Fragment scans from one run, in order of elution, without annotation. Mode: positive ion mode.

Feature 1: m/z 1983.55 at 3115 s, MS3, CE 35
1907.542 54
1920.339 24
1922.677 21
1941.887 82
1952.589 100
1960.295 26
1966.701 65
1967.795 22
1970.035 24
1976.980 32

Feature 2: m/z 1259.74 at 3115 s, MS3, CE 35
622.466 20
638.655 12
805.395 11
816.370 16
1032.269 20
1146.605 34
1215.553 30
1224.700 31
1241.717 100
1242.774 34

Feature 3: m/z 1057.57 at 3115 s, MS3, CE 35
453.100 32
455.498 36
566.232 34
583.380 100
809.234 29
880.699 40
890.837 30
891.745 46
908.460 74
960.707 30

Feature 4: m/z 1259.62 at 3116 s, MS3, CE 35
537.501 14
638.749 13
898.940 21
1032.763 14
1065.733 17
1215.894 15
1223.813 24
1224.756 26
1241.542 100
1242.769 59

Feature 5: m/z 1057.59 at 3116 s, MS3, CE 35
453.171 9
472.486 15
555.486 9
566.352 10
583.361 93
585.377 9
809.466 28
880.664 12
908.458 100
1039.861 14

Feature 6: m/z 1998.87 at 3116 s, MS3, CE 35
1908.325 26
1935.087 64
1944.447 24
1948.487 30
1955.887 44
1963.776 45
1973.928 40
1980.324 100
1987.253 41
1990.882 29

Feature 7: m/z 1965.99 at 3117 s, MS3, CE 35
1852.429 11
1895.058 13
1902.714 24
1914.087 10
1926.770 12
1943.502 22
1950.992 35
1956.068 9
1961.262 100
1964.125 20

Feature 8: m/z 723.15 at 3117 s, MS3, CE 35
227.262 4
326.186 8
454.777 15
580.696 17
583.230 8
589.754 9
630.417 100
639.303 5
678.994 13
690.031 17

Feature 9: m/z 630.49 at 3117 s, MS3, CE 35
496.397 18
507.831 16
516.477 38
535.354 25
537.314 10
566.612 20
572.517 10
580.827 100
582.104 28
621.718 18

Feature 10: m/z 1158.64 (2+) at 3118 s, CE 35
1009.652 14
1057.569 73
1259.714 100
1923.213 21
1938.212 38
1944.233 14
1950.056 14
1970.631 39
1989.484 15
1994.681 15

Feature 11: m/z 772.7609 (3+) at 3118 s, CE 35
630.313 71
723.007 100
908.514 33
1057.659 46
1084.074 27
1259.665 49
1928.772 24
1950.012 48
1986.151 33
1989.433 32

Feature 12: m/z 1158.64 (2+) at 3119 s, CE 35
682.379 29
683.461 43
1007.669 21
1008.561 60
1009.568 28
1953.662 66
1963.950 20
1966.182 44
1988.646 100
1990.593 51

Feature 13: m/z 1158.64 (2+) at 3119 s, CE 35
1057.589 81
1058.667 13
1241.740 10
1259.666 100
1260.698 20
1841.958 9
1940.441 21
1953.578 9
1978.389 7
1993.519 41

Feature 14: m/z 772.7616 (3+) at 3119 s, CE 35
1879.594 65
1945.809 37
1949.104 57
1958.151 31
1965.441 28
1966.911 34
1977.696 39
1981.165 91
1984.080 39
1997.116 100

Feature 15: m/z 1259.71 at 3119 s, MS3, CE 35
638.411 17
752.509 11
970.754 12
1028.674 12
1032.541 11
1215.864 41
1224.188 12
1224.902 23
1241.809 100
1242.651 43

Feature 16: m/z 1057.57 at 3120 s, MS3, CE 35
472.466 13
475.176 12
566.299 16
583.534 100
585.399 10
809.618 19
880.743 13
908.551 88
960.286 9
1040.477 11

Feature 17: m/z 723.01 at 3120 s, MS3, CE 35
437.200 8
454.868 38
580.834 45
606.643 16
621.770 7
630.398 100
636.591 9
647.489 28
653.398 18
682.059 9

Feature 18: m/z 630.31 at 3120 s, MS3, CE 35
458.299 6
496.598 6
521.609 6
535.263 37
572.352 11
580.925 100
607.780 11
612.843 12
616.563 6
621.502 9

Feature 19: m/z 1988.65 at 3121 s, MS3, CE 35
1914.088 57
1946.851 45
1952.750 50
1955.366 47
1956.706 48
1967.857 100
1973.282 62
1976.379 52
1978.472 48
1985.944 62

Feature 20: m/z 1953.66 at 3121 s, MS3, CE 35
1827.958 19
1892.633 37
1923.170 100
1924.209 23
1925.725 43
1936.418 21
1940.743 33
1943.651 20
1947.711 21
1950.811 20

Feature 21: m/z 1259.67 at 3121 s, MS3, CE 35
537.751 19
723.787 16
733.587 17
934.719 16
1032.545 44
1215.926 54
1223.748 19
1224.644 75
1241.647 92
1242.550 100

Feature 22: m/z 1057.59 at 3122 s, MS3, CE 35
455.427 14
472.524 14
475.282 15
583.421 88
809.359 29
809.976 20
880.662 30
890.794 12
908.571 100
1039.570 41

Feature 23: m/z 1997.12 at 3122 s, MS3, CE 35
1896.485 13
1921.441 30
1926.302 21
1945.581 14
1952.950 25
1957.617 23
1979.926 20
1990.705 21
1991.416 100
1995.395 27

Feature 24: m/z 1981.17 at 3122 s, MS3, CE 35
1867.281 23
1881.480 55
1924.231 22
1934.766 37
1951.276 50
1954.827 19
1960.356 18
1968.964 43
1974.059 45
1977.194 100

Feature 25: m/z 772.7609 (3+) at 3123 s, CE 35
630.394 49
723.092 100
908.566 25
1057.611 44
1084.035 23
1259.688 39
1945.302 38
1953.226 30
1992.491 20
1999.817 20

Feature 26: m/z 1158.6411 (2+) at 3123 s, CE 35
682.418 64
683.455 78
1007.754 49
1008.643 100
1009.725 63
1899.966 44
1931.812 55
1943.508 87
1985.122 44
1988.370 60

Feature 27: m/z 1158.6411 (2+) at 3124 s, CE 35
1057.612 73
1058.697 21
1084.326 13
1242.695 9
1259.660 100
1260.733 25
1912.140 19
1956.369 45
1961.891 22
1985.106 9

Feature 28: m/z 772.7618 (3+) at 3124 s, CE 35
1940.781 27
1951.775 21
1964.429 32
1971.855 14
1973.082 100
1976.041 91
1993.710 16
1994.372 22
1997.337 17
1998.835 17

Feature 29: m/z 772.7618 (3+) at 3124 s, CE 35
580.766 15
630.408 81
723.137 100
908.589 29
921.676 14
1057.630 45
1058.548 12
1084.229 23
1259.666 44
1998.774 12

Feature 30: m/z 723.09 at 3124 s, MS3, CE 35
380.176 6
391.437 5
405.579 19
535.624 8
553.731 6
580.863 52
583.236 10
614.109 16
630.389 100
679.024 18

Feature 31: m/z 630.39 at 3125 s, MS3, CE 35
468.484 13
516.875 25
523.935 15
535.321 46
566.781 11
571.856 11
573.792 16
580.881 100
582.109 13
621.676 23

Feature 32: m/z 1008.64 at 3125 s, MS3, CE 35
474.141 24
539.180 19
583.586 100
584.611 30
683.429 19
810.671 28
908.956 30
909.952 24
980.679 51
990.683 61

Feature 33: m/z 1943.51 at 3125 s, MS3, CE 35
1872.230 92
1901.062 100
1902.931 45
1913.417 39
1922.980 51
1928.107 51
1935.720 38
1936.393 54
1939.125 56
1940.498 72

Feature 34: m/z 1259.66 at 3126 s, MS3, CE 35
834.417 11
933.371 8
934.077 9
1046.779 25
1130.687 16
1160.490 16
1215.727 28
1224.720 20
1241.711 100
1242.661 77

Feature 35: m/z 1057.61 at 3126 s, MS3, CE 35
455.365 15
565.266 7
566.245 14
583.489 75
585.437 6
809.621 29
880.578 25
890.652 6
891.639 7
908.510 100

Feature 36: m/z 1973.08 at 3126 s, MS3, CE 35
1832.681 25
1876.790 40
1886.506 20
1924.349 100
1928.159 15
1943.529 22
1944.253 28
1955.054 15
1958.222 58
1964.874 96

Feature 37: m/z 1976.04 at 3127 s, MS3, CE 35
1862.201 7
1864.712 7
1883.390 8
1884.748 8
1914.672 10
1919.389 11
1956.538 11
1962.393 8
1969.543 13
1971.298 100

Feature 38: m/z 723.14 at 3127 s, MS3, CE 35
326.343 9
454.595 11
496.619 7
531.108 5
567.535 9
580.901 19
583.654 18
630.375 100
679.136 6
702.284 8

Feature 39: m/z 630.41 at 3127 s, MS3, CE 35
496.382 24
507.777 12
516.406 22
531.334 17
535.406 28
580.856 100
582.126 15
606.335 14
607.762 30
612.853 14

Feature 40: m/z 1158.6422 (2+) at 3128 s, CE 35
682.559 25
683.528 32
1008.669 25
1009.729 29
1932.644 38
1952.637 81
1970.694 91
1982.494 62
1983.754 44
1998.934 100

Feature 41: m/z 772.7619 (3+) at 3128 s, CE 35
580.887 19
630.450 80
723.173 100
908.606 28
1057.600 44
1084.293 32
1259.683 34
1260.792 13
1966.932 31
1987.132 17

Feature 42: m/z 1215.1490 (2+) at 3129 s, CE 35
560.400 19
1093.264 30
1476.911 16
1771.001 18
1870.070 100
1871.130 20
1941.117 80
1942.178 13
1958.693 12
1982.518 32

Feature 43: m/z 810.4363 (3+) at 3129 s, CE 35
560.342 14
739.085 14
886.206 21
926.974 9
935.751 58
971.212 66
1084.549 9
1093.316 100
1981.837 26
1999.992 12

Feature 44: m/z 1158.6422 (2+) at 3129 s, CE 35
1057.612 88
1058.634 85
1084.819 24
1259.735 88
1260.712 100
1261.818 34
1959.092 31
1969.527 39
1980.252 39
1992.702 68

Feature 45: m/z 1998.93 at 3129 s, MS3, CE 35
1921.708 22
1931.124 33
1976.082 27
1977.026 43
1980.141 75
1982.331 85
1987.358 28
1991.530 73
1993.095 100
1994.305 27

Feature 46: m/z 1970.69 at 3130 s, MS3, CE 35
1884.769 39
1892.785 58
1921.459 100
1922.157 34
1948.606 42
1950.550 96
1959.910 68
1963.149 32
1964.983 46
1968.457 89

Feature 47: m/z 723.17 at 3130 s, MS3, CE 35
194.828 5
308.353 22
452.976 7
504.195 11
531.355 10
535.211 6
580.730 44
583.526 13
630.376 100
689.999 18

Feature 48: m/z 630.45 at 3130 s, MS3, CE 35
496.326 12
516.793 6
531.470 7
535.265 15
557.755 5
580.835 100
582.569 8
606.654 9
608.603 8
621.569 25

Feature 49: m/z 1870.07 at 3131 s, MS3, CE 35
1770.870 23
1794.866 8
1825.198 12
1835.726 19
1842.096 100
1853.227 21
1860.733 7
1863.199 35
1866.449 7
1867.329 26

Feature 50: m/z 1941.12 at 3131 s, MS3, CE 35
1855.682 73
1881.940 81
1896.247 24
1897.654 29
1898.508 25
1903.743 61
1907.946 28
1912.967 100
1924.211 24
1927.550 33

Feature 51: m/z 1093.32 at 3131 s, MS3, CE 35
769.297 35
861.137 38
961.655 51
971.435 36
1010.954 51
1036.718 59
1043.682 100
1070.537 57
1075.957 91
1079.232 84

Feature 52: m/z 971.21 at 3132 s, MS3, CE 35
848.737 24
850.290 23
913.044 27
914.454 59
915.135 33
921.493 34
948.520 28
953.709 72
954.459 29
957.193 100

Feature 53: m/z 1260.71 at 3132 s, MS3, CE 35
592.962 21
595.449 26
650.326 25
1146.043 23
1215.875 27
1224.817 37
1225.725 21
1241.830 100
1242.746 97
1243.725 41

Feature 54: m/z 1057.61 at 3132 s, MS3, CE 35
425.340 12
453.074 16
566.369 9
583.386 100
586.627 8
809.373 28
880.631 37
908.475 76
926.614 12
942.554 9

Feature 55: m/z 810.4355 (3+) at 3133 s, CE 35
489.303 10
560.343 14
738.986 12
886.255 24
935.744 66
971.216 72
1093.341 100
1984.220 9
1990.927 8
1991.672 8

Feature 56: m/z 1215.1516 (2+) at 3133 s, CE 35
489.326 13
560.399 21
1093.321 30
1771.030 21
1870.062 100
1871.177 22
1941.102 92
1942.294 19
1978.793 17
1985.445 31

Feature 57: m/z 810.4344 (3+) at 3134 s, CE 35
489.275 9
560.406 14
738.991 10
739.632 6
886.251 16
926.913 7
935.803 61
953.431 6
971.291 56
1093.474 100

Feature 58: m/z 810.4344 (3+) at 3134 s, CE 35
560.443 14
886.019 25
935.551 68
971.098 69
1093.159 100
1919.105 23
1976.702 30
1980.762 48
1984.421 36
1993.582 11

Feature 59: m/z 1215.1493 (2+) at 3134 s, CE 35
489.354 14
560.311 26
1093.427 41
1476.909 12
1770.962 15
1870.064 100
1871.068 72
1941.171 66
1942.118 57
1964.861 11

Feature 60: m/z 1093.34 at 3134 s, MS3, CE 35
861.581 38
879.511 47
914.652 34
961.677 62
1028.059 45
1036.639 56
1037.382 36
1071.375 37
1075.720 63
1079.270 100

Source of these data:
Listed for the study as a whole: food metagenome, blank sample
MS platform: LTQ-FT (Thermo Fisher Scientific)
Sample: organism: food metagenome; food: Cheese (Parmesan)
Study: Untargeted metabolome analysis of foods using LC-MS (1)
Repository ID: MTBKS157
